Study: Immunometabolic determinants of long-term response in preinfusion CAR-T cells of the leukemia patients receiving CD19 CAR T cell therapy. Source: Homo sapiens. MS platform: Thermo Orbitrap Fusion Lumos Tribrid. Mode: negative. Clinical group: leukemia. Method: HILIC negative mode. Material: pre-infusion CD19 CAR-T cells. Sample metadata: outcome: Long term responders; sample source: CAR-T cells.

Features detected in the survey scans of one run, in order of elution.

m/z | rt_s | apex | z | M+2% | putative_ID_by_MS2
112.9993 | 688 | 3.5e5 | - | - |
232.9753 | 690 | 1.7e6 | - | - |
217.0028 | 690 | 1.5e6 | - | - |
134.0472 | 693 | 1.7e6 | - | - | Adenine, C5H5N5 [M-H]-
111.0200 | 696 | 4.1e5 | - | - | C4H3N2O2-
116.9286 | 720 | 3.9e5 | - | - |
141.0171 | 722 | 8.9e5 | - | - |
119.0170 | 738 | 3.3e5 | - | - |
75.0087 | 805 | 3.2e5 | - | - |
202.0897 | 824 | 3.2e5 | - | - |
202.0894 | 828 | 3.2e5 | - | - |
112.9856 | 845 | 6.0e6 | - | - |
75.0087 | 845 | 3.2e5 | - | - |
202.0898 | 863 | 4.8e5 | - | - |
202.0896 | 868 | 3.3e5 | - | - |
112.9857 | 873 | 6.5e6 | - | - |
202.0894 | 882 | 3.3e5 | - | - |
202.0899 | 887 | 3.5e5 | - | - |
202.0898 | 891 | 3.1e5 | - | - |
